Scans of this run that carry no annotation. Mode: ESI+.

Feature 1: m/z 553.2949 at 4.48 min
85.029  153; 199.141  79; 357.280  192; 358.296  148; 395.224  206; 411.218  85; 413.237  339; 414.241  157; 431.244  153; 433.261  79; 449.265  95; 493.188  112; 511.206  277; 529.216  999; 530.215  286; 531.223  110; 547.226  150; 553.297  180

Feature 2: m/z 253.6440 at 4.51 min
107.089  120; 109.086  106; 122.031  96; 129.077  96; 136.861  93; 142.065  110; 147.131  116; 149.132  96; 183.093  100; 197.103  123; 199.071  110; 209.112  113; 215.102  110; 224.130  747; 233.131  199; 239.181  209; 242.138  999; 251.142  222

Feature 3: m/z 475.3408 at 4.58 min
123.123  91; 145.100  120; 167.102  82; 247.945  105; 296.015  120; 306.737  105; 355.262  135; 357.276  188; 373.124  88; 383.321  88; 419.259  120; 429.226  129; 432.272  129; 437.282  85; 447.240  85; 455.323  103; 465.238  146; 475.343  999

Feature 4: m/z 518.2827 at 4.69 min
135.110  141; 162.113  266; 185.138  168; 213.172  214; 376.982  125; 395.234  135; 401.356  177; 413.230  536; 414.240  177; 431.248  953; 432.245  273; 449.256  664; 463.296  302; 467.267  999; 468.271  381; 481.303  329; 495.274  683; 496.276  394

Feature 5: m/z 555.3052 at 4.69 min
97.105  109; 130.086  138; 133.105  161; 145.105  167; 164.036  148; 211.103  116; 308.150  129; 331.189  125; 333.208  112; 337.135  116; 342.220  125; 414.382  116; 475.762  129; 483.033  138; 553.179  135; 553.241  132; 553.285  263; 555.310  999

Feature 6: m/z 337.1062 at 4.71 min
180.105  209; 207.952  41; 220.128  44; 240.058  97; 242.910  41; 248.045  44; 276.894  41; 278.140  44; 304.182  50; 309.180  60; 314.097  45; 314.748  45; 316.176  45; 316.969  56; 329.329  50; 332.921  47; 333.130  61; 337.106  999

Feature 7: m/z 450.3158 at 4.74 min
140.064  85; 176.156  82; 203.177  134; 229.162  118; 231.170  87; 234.934  92; 241.093  85; 290.949  87; 321.262  87; 339.269  110; 372.026  116; 408.072  82; 414.305  999; 415.314  326; 423.009  92; 430.087  98; 432.320  157; 450.313  105

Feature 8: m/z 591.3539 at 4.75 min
122.060  104; 180.102  641; 303.128  70; 303.172  999; 304.171  91; 343.168  619; 344.168  440; 346.200  99; 347.204  72; 382.690  103; 464.219  110; 465.220  89; 466.235  75; 468.251  123; 529.221  89; 547.422  82; 555.272  74; 589.297  132

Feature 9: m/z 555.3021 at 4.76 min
85.028  697; 117.069  381; 142.941  408; 162.113  394; 179.063  421; 230.159  381; 274.109  565; 294.047  447; 295.682  434; 321.960  460; 414.241  408; 432.096  394; 446.059  408; 464.067  368; 480.534  408; 528.014  408; 552.332  999; 553.301  697

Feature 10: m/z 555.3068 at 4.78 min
130.061  659; 289.242  760; 318.057  999; 329.345  879; 330.162  579; 335.045  579; 339.277  600; 380.108  839; 389.004  579; 405.112  659; 414.692  699; 455.252  579; 464.712  619; 464.841  619; 477.034  680; 486.115  659; 531.601  579; 553.290  800

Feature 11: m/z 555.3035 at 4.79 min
91.048  512; 130.082  375; 133.105  712; 144.099  587; 162.091  375; 231.178  400; 249.181  550; 255.029  574; 274.113  375; 282.177  475; 320.899  475; 334.185  400; 337.112  462; 357.283  375; 475.005  400; 484.181  425; 553.254  425; 553.295  999

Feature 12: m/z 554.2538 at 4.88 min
85.027  999; 114.921  563; 123.115  618; 128.065  581; 130.088  726; 149.141  763; 245.082  581; 308.942  509; 322.049  581; 344.996  527; 392.281  854; 471.044  563; 481.456  854; 489.580  618; 489.863  527; 509.344  636; 520.330  599; 532.677  636

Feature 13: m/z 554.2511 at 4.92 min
85.027  999; 133.104  918; 135.104  693; 167.105  673; 193.103  632; 225.050  734; 259.065  673; 269.323  714; 333.207  979; 395.285  775; 413.231  612; 415.253  673; 449.766  652; 509.947  795; 516.946  714; 534.205  673; 543.058  612; 551.297  693

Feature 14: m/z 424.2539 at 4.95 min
93.070  62; 103.038  79; 109.114  82; 134.925  73; 151.083  76; 225.177  73; 229.045  87; 241.967  99; 247.177  119; 248.895  68; 313.213  93; 321.195  68; 342.126  71; 342.900  96; 369.152  68; 371.139  102; 384.725  71; 424.254  999

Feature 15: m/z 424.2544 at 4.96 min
85.029  203; 95.088  68; 111.026  71; 119.085  71; 123.037  83; 158.994  61; 166.046  64; 220.125  64; 259.123  66; 292.015  81; 303.026  64; 378.046  90; 380.104  78; 388.161  68; 393.114  73; 395.083  64; 400.976  76; 424.254  999

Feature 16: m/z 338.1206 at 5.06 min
126.018  679; 149.062  539; 200.016  439; 236.969  399; 237.286  539; 238.042  399; 239.048  399; 260.856  599; 260.985  460; 265.093  420; 265.934  479; 266.078  479; 275.002  439; 277.096  519; 296.111  619; 317.194  639; 328.127  999; 336.216  619

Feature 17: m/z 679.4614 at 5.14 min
83.050  13; 129.100  13; 162.118  24; 191.110  14; 231.092  14; 231.130  16; 238.071  13; 289.161  18; 394.686  13; 437.753  13; 449.254  16; 528.866  22; 553.506  15; 581.229  13; 649.414  14; 660.524  15; 676.991  16; 679.463  999

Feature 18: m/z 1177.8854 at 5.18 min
195.140  20; 275.202  22; 339.270  34; 357.281  999; 358.284  257; 359.287  34; 375.291  97; 376.295  24; 785.594  297; 786.597  156; 787.601  42

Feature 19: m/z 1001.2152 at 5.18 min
357.280  999; 358.285  237; 413.238  98; 415.283  490; 416.286  114; 431.250  208; 433.295  125; 449.259  509; 450.262  149; 467.270  102; 611.434  239; 611.935  120; 795.565  97; 796.064  138; 804.570  188; 805.068  187; 805.559  168; 841.551  90

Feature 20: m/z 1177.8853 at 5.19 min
195.139  20; 275.202  21; 339.270  29; 357.281  999; 358.283  251; 359.287  32; 375.291  102; 376.295  25; 785.593  324; 786.596  170; 787.600  44

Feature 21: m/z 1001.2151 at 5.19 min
357.281  999; 358.284  270; 415.285  513; 416.287  123; 431.250  181; 433.298  125; 449.259  491; 450.265  95; 611.432  186; 611.931  185; 787.531  96; 795.566  145; 796.062  182; 796.567  98; 804.568  211; 805.065  192; 805.553  159; 841.557  95

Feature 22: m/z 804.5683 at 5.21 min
175.151  29; 357.279  401; 358.280  106; 375.299  26; 413.246  45; 415.283  999; 416.285  215; 417.298  59; 431.246  101; 433.290  290; 434.293  31; 439.208  26; 449.258  181; 450.259  103; 606.302  25; 611.424  37; 769.505  27; 787.516  28

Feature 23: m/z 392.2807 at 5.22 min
81.073  62; 85.027  83; 105.072  46; 106.070  45; 144.101  48; 161.086  45; 164.151  46; 188.153  45; 189.164  49; 198.785  49; 203.181  91; 217.200  56; 276.156  52; 333.204  231; 357.276  94; 358.093  50; 390.264  92; 392.284  999

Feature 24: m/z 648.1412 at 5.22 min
327.078  149; 337.095  203; 346.033  227; 348.032  261; 363.053  119; 425.806  115; 431.239  156; 435.503  163; 449.261  119; 454.093  769; 455.093  715; 456.088  999; 457.097  196; 472.661  139; 603.705  125; 608.055  115; 639.347  146; 648.132  969

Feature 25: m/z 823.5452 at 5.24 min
357.284  182; 395.229  160; 413.238  491; 431.252  999; 432.257  249; 433.238  169; 437.191  150; 437.269  239; 445.260  163; 449.259  999; 450.263  214; 467.269  839; 468.265  252; 493.305  128; 627.404  278; 627.907  335; 628.393  137; 765.053  140

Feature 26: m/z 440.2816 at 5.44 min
98.984  104; 124.023  90; 140.925  79; 207.072  81; 214.920  90; 216.056  104; 265.063  115; 285.069  84; 299.260  999; 300.262  157; 318.934  90; 323.063  81; 373.244  79; 380.256  93; 383.781  109; 422.279  104; 438.327  112; 440.281  138

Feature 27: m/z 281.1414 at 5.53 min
83.087  599; 121.103  571; 133.064  856; 139.114  685; 181.158  514; 192.961  514; 228.917  942; 230.141  799; 233.232  542; 244.213  828; 245.947  999; 252.261  742; 255.092  571; 259.000  514; 262.961  599; 265.131  685; 265.248  514; 279.076  714

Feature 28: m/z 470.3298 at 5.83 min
85.028  213; 144.104  145; 149.130  93; 159.118  71; 183.067  128; 301.158  76; 306.275  68; 383.140  68; 394.408  71; 397.287  93; 419.119  82; 442.215  68; 454.091  385; 454.743  106; 455.073  71; 456.078  183; 466.021  74; 470.331  999

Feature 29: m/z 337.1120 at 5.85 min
83.085  462; 109.064  402; 125.084  745; 137.097  268; 144.103  268; 164.150  268; 180.144  268; 185.098  328; 218.995  268; 226.980  418; 241.019  313; 245.072  402; 247.126  761; 291.195  343; 307.136  358; 315.268  283; 331.213  999; 332.263  537

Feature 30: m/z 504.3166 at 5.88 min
102.018  101; 129.072  101; 157.102  101; 161.134  101; 167.982  94; 171.067  90; 173.126  111; 202.028  114; 236.070  87; 252.888  97; 252.929  94; 395.017  104; 420.904  97; 473.703  97; 479.864  104; 489.992  97; 496.016  94; 504.319  999

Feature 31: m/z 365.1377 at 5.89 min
90.975  84; 122.026  68; 147.123  68; 178.791  159; 197.205  68; 210.972  72; 220.025  68; 228.028  131; 242.285  81; 303.910  93; 320.114  75; 320.131  109; 322.184  72; 328.934  96; 334.146  78; 335.945  87; 353.827  112; 365.139  999

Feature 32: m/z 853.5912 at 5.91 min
104.106  45; 127.032  31; 213.081  58; 256.935  42; 260.938  37; 273.947  35; 331.374  52; 335.232  48; 454.212  44; 498.568  34; 530.769  66; 561.172  34; 581.146  34; 738.313  37; 792.556  39; 811.001  32; 850.063  53; 853.586  999

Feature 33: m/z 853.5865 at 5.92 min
104.107  38; 180.010  69; 184.044  35; 184.072  38; 190.996  41; 213.109  37; 303.263  40; 306.831  40; 390.303  50; 392.218  52; 399.254  46; 430.900  62; 581.123  37; 620.458  46; 717.253  43; 811.060  37; 838.892  38; 853.587  999

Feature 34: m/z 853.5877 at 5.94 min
144.104  40; 184.073  51; 219.051  28; 230.127  29; 236.243  32; 262.897  33; 299.984  42; 301.106  28; 323.793  29; 372.219  50; 392.734  29; 421.232  45; 524.293  36; 678.193  36; 713.692  31; 755.720  40; 801.297  36; 853.590  999

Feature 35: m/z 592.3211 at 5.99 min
180.080  55; 180.102  352; 271.107  46; 273.165  45; 283.151  42; 299.142  176; 301.155  999; 302.159  183; 303.171  186; 334.174  47; 343.171  304; 464.228  47; 465.231  80; 466.233  73; 551.250  41; 552.775  47; 589.305  82; 590.325  43

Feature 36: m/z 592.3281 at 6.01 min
136.920  48; 180.104  282; 181.108  61; 214.084  56; 257.166  46; 273.160  67; 299.146  110; 301.157  999; 302.165  280; 303.171  259; 304.177  130; 343.166  173; 434.012  46; 464.221  49; 466.237  239; 589.304  56; 590.312  95; 592.325  52

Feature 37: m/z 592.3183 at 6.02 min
138.091  43; 169.079  39; 180.101  177; 216.127  41; 264.267  39; 265.028  42; 271.148  53; 273.162  93; 299.144  71; 301.156  999; 302.161  130; 303.171  356; 343.165  136; 466.229  88; 466.264  41; 467.259  64; 561.238  40; 589.300  53

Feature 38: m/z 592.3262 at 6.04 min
120.083  38; 159.943  38; 164.071  39; 180.101  231; 181.106  42; 227.124  39; 299.140  91; 300.168  42; 301.158  999; 302.158  96; 303.172  225; 343.165  139; 344.172  47; 410.074  38; 466.228  64; 467.231  51; 589.310  51; 592.323  81

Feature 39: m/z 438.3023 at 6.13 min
85.104  32; 137.134  30; 140.069  39; 198.051  40; 257.147  92; 258.146  53; 266.285  445; 267.289  116; 275.156  161; 276.160  49; 284.296  131; 293.165  68; 348.702  31; 364.267  40; 420.254  35; 420.285  114; 421.302  37; 438.302  999

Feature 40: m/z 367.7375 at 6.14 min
104.101  139; 118.921  129; 162.944  112; 184.076  191; 211.056  112; 257.147  224; 275.153  999; 276.160  119; 277.131  119; 277.159  340; 277.321  109; 285.825  125; 286.159  224; 293.165  228; 298.172  158; 303.146  109; 321.164  132; 366.143  297

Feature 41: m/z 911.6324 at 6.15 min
104.106  47; 105.110  49; 184.077  66; 318.009  47; 368.663  50; 459.252  120; 473.268  50; 487.292  50; 488.228  47; 496.353  74; 497.341  47; 518.327  52; 592.236  56; 644.280  66; 659.622  47; 787.184  49; 841.611  72; 911.632  999

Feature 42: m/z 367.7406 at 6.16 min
88.035  348; 104.111  426; 131.000  321; 136.933  330; 184.070  712; 203.183  469; 210.970  339; 228.982  443; 240.099  391; 268.152  504; 275.156  999; 277.162  712; 286.160  608; 293.157  434; 293.209  365; 303.152  912; 337.143  313; 366.143  660

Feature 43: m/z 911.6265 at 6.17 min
104.107  103; 179.085  58; 187.140  68; 201.007  73; 243.026  106; 253.197  70; 321.076  70; 347.148  70; 347.226  73; 354.925  60; 409.003  73; 459.250  73; 486.810  73; 605.003  63; 610.839  81; 870.176  68; 872.184  65; 911.630  999

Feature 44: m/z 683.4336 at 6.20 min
156.078  52; 171.066  41; 179.020  60; 187.092  39; 285.107  49; 314.138  44; 337.195  46; 363.171  39; 587.205  42; 620.443  55; 633.232  46; 636.258  44; 641.631  41; 652.923  78; 665.694  39; 673.781  46; 681.634  50; 683.438  999

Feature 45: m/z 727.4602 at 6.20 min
146.983  46; 247.093  48; 288.203  50; 289.066  64; 289.170  44; 376.256  46; 379.905  46; 385.193  67; 431.280  40; 436.751  69; 534.296  67; 626.341  44; 642.352  79; 647.486  42; 678.238  64; 683.463  54; 686.173  54; 727.461  999

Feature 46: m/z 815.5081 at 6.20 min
184.075  393; 245.195  84; 294.021  136; 362.200  108; 363.110  87; 395.676  84; 459.242  90; 476.278  80; 499.510  108; 535.295  99; 552.543  133; 584.493  77; 686.978  121; 701.062  80; 752.825  99; 769.781  133; 793.674  96; 815.510  999

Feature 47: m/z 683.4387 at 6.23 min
137.095  14; 178.002  14; 178.890  14; 214.122  30; 230.008  16; 331.176  29; 347.159  20; 381.397  16; 414.944  15; 429.222  17; 434.151  15; 481.134  16; 529.765  16; 552.324  19; 585.121  15; 621.461  14; 680.470  31; 683.436  999

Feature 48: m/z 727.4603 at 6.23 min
135.081  41; 158.056  36; 190.963  34; 226.964  36; 315.203  33; 321.300  33; 328.694  48; 347.167  37; 363.337  39; 375.200  36; 435.216  40; 498.014  37; 559.940  37; 576.818  37; 641.371  41; 655.498  34; 664.983  34; 727.461  999

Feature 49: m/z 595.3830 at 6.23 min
203.030  32; 243.078  35; 283.026  34; 301.158  53; 302.158  49; 303.177  51; 306.876  33; 339.307  53; 343.162  41; 478.234  33; 509.288  52; 554.050  38; 554.268  33; 571.331  32; 574.688  31; 592.318  151; 593.334  61; 595.384  999

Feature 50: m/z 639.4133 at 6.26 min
184.055  30; 215.093  34; 226.986  25; 229.192  30; 249.054  29; 264.831  25; 283.153  37; 287.146  24; 305.899  26; 331.221  23; 332.905  23; 391.230  40; 399.286  30; 461.656  23; 478.759  39; 521.335  36; 573.358  25; 639.410  999

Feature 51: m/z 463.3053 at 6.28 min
136.919  18; 155.006  16; 166.167  22; 186.088  20; 229.003  20; 235.122  23; 263.062  16; 265.192  23; 272.995  16; 275.157  20; 292.301  142; 293.306  28; 310.310  34; 337.166  16; 345.244  26; 357.224  18; 379.025  16; 463.305  999

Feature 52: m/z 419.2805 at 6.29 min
125.099  24; 184.076  45; 277.113  32; 277.160  30; 289.009  21; 314.087  27; 331.225  22; 339.223  80; 357.238  135; 358.134  28; 358.245  48; 365.205  27; 375.258  49; 376.250  41; 379.708  23; 393.268  24; 417.258  24; 419.281  999

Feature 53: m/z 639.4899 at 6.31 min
317.670  29; 321.215  229; 322.221  36; 337.114  53; 338.114  21; 339.135  28; 339.223  876; 340.227  165; 341.233  30; 357.232  860; 358.238  151; 359.242  70; 375.198  24; 375.245  381; 376.249  113; 393.264  25; 487.299  21; 639.488  999

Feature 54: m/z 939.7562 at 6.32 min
321.212  59; 339.223  410; 340.226  84; 345.239  85; 357.232  440; 358.236  77; 375.246  202; 376.252  49; 637.478  20; 639.489  999; 640.495  462; 641.497  69

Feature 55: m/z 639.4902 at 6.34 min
111.045  72; 121.103  54; 153.080  104; 157.127  70; 172.942  54; 337.103  224; 338.105  102; 339.223  992; 340.222  190; 357.233  999; 358.232  168; 375.240  217; 377.250  95; 390.874  57; 430.790  75; 592.095  57; 595.480  63; 639.490  494

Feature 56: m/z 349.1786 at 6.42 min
85.104  80; 95.055  101; 133.059  50; 161.960  69; 177.127  67; 179.144  45; 225.080  67; 254.978  69; 275.155  41; 302.907  58; 303.178  58; 306.031  69; 309.060  60; 313.173  43; 323.123  52; 327.205  77; 341.761  58; 349.181  999

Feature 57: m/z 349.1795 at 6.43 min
82.072  51; 89.060  67; 165.163  60; 178.950  65; 220.255  60; 248.943  92; 256.253  58; 263.974  46; 285.114  37; 289.185  39; 301.267  51; 303.197  69; 303.923  51; 310.073  65; 331.200  58; 338.076  74; 339.230  74; 349.178  999

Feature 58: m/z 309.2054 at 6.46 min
102.970  51; 153.122  61; 156.934  54; 166.066  48; 213.138  69; 227.173  97; 230.096  56; 251.089  79; 275.087  71; 285.176  61; 289.170  84; 289.931  59; 290.246  51; 292.194  71; 306.059  66; 307.183  74; 307.313  102; 309.205  999

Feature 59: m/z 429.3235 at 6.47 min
85.029  59; 86.034  59; 123.114  64; 166.093  81; 197.153  51; 241.197  44; 243.001  64; 293.871  59; 355.204  86; 357.006  51; 358.235  56; 373.204  47; 377.235  54; 384.824  64; 395.169  44; 411.807  64; 427.366  149; 429.321  999

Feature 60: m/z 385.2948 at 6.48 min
85.027  65; 99.985  85; 109.101  60; 136.044  57; 263.949  85; 276.153  57; 302.904  57; 316.180  102; 326.192  71; 343.716  60; 348.929  91; 355.228  171; 357.834  74; 358.266  83; 366.788  100; 374.235  83; 376.177  102; 385.293  999

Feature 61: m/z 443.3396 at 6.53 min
165.095  74; 207.011  56; 219.149  110; 261.223  71; 268.299  71; 276.036  158; 301.294  61; 324.906  94; 328.234  74; 333.887  66; 351.208  74; 355.297  59; 408.191  84; 412.682  74; 417.114  84; 440.832  61; 441.332  127; 443.336  999

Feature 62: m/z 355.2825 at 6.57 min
77.006  208; 91.054  277; 121.065  267; 125.028  247; 130.075  227; 139.114  218; 167.105  247; 179.980  218; 195.994  247; 236.046  257; 273.269  317; 296.880  237; 298.193  208; 315.187  386; 331.307  999; 332.300  405; 335.183  218; 353.306  227

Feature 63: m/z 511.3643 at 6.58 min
90.065  156; 104.107  658; 118.002  161; 125.002  375; 142.026  463; 184.076  999; 185.068  185; 211.018  166; 220.757  175; 280.953  171; 313.030  185; 337.272  395; 369.308  263; 369.362  940; 380.293  190; 456.294  224; 492.358  175; 511.357  828

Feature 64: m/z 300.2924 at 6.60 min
97.101  84; 109.974  71; 110.107  60; 129.104  60; 150.035  73; 151.110  92; 165.038  89; 185.036  60; 191.012  92; 228.976  71; 264.274  60; 271.122  97; 275.052  68; 280.167  58; 282.284  100; 283.269  223; 284.026  55; 300.295  999

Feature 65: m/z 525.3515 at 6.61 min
81.069  95; 98.985  235; 104.107  195; 106.048  107; 137.005  101; 184.073  336; 339.292  92; 341.313  501; 342.316  263; 365.146  101; 421.275  144; 443.323  116; 473.270  101; 509.407  144; 514.863  92; 522.357  177; 522.856  92; 525.349  999

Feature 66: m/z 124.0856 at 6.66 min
123.044  45; 123.091  113; 124.036  71; 124.086  999

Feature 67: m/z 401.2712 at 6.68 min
85.028  145; 130.061  62; 131.017  47; 198.969  41; 232.920  64; 255.212  40; 297.015  75; 313.050  40; 319.665  41; 339.735  40; 343.222  55; 356.170  40; 361.005  40; 381.181  49; 398.884  43; 399.202  43; 399.310  999; 401.272  279

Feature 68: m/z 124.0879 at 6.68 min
83.059  45; 117.961  88; 124.090  999

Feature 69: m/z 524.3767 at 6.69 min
104.109  297; 106.047  80; 114.083  80; 123.122  99; 184.051  171; 184.074  999; 184.172  110; 185.081  208; 341.306  601; 421.270  163; 424.271  85; 426.328  80; 506.382  83; 508.296  131; 509.408  184; 521.281  88; 522.357  398; 524.369  764

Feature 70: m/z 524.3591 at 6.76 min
88.024  20; 125.001  79; 142.026  20; 155.017  27; 184.075  999; 185.077  94; 223.168  20; 265.272  20; 281.166  28; 286.277  25; 341.308  110; 342.306  43; 421.279  37; 462.113  23; 503.328  25; 522.288  23; 522.361  55

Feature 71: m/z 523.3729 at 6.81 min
88.039  49; 104.109  69; 125.001  88; 155.012  59; 173.023  35; 184.041  41; 184.075  894; 185.069  49; 186.075  30; 273.181  999; 274.184  191; 301.244  34; 303.193  31; 316.222  39; 341.309  113; 520.274  63; 521.285  57; 523.372  729

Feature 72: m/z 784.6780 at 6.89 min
178.982  102; 184.074  781; 249.986  106; 264.243  109; 264.274  999; 282.287  273; 284.279  99; 309.252  95; 329.185  106; 439.427  95; 489.951  123; 595.436  109; 604.614  430; 605.593  140; 695.572  106; 765.482  99; 766.646  310; 767.667  136

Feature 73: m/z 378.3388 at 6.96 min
95.071  32; 152.915  25; 181.055  32; 189.045  27; 213.090  25; 219.909  24; 225.086  29; 226.119  29; 293.179  58; 309.224  24; 311.191  236; 312.200  70; 329.144  31; 329.203  210; 330.940  24; 337.112  41; 360.346  28; 378.338  999

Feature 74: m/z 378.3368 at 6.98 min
120.083  42; 145.026  38; 179.065  40; 186.965  33; 203.057  35; 293.177  45; 311.190  223; 321.119  29; 329.138  31; 329.204  87; 332.293  38; 343.194  40; 352.206  29; 361.204  47; 364.174  35; 378.338  999

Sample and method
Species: Homo sapiens
Mass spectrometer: impact
This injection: extract: ethanol-water (9:1); material: feces; time: day 24; clinical group: healthy; method: C18 reverse phase, ESI positive, Maxis Impact HD
Title: Malawi Legume Study
